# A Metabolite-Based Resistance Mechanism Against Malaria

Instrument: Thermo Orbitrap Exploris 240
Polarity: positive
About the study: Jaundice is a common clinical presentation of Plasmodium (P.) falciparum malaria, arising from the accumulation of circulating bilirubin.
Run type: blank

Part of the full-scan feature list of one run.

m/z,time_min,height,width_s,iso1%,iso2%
103.0863,5.11,4.2e4,8,-,-
721.5053,5.11,3.3e4,65,-,-
91.1066,5.11,1.5e4,20,-,-
430.3632,5.11,1.2e4,64,-,-
396.3579,5.11,1.1e4,67,-,-
213.1594,5.11,1.1e4,76,-,-
328.2322,5.11,9.4e3,34,-,-
194.1172,5.13,1.1e5,7,-,-
707.4897,5.13,8.4e4,58,46,-
342.3108,5.13,2.6e4,80,-,-
241.0438,5.13,1.9e4,11,-,-
377.3256,5.13,1.2e4,154,-,-
389.3198,5.13,1.0e4,20,-,-
229.2715,5.13,9.8e3,29,-,-
209.2009,5.13,9.8e3,44,-,-
282.0703,5.14,3.0e4,13,-,-
295.0213,5.14,1.1e4,9,-,-
185.1281,5.14,1.0e4,97,-,-
225.1594,5.14,9.7e3,36,-,-
81.0445,5.16,6.3e4,6,-,-
126.1023,5.16,4.3e4,13,-,-
86.0791,5.16,3.9e4,15,-,-
112.0867,5.16,2.7e4,6,-,-
153.1132,5.16,2.0e4,8,-,-
272.0416,5.16,1.6e4,18,-,-
119.0813,5.16,1.3e4,8,-,-
327.0075,5.16,1.2e4,53,-,-
324.2376,5.16,1.2e4,204,-,-
524.8619,5.16,1.1e4,11,-,-
256.2267,5.16,1.0e4,35,-,-
275.1098,5.17,1.2e4,39,-,-
263.0258,5.17,1.1e4,5,-,-
274.1645,5.17,1.0e4,29,-,-
396.3313,5.17,9.8e3,123,-,-
356.3266,5.17,9.3e3,7,-,-
86.0836,5.19,2.3e4,9,-,-
454.3732,5.19,9.5e3,96,-,-
384.7714,5.22,1.8e4,42,-,-
87.0914,5.25,5.9e4,11,-,-
141.1132,5.27,1.0e4,10,-,-
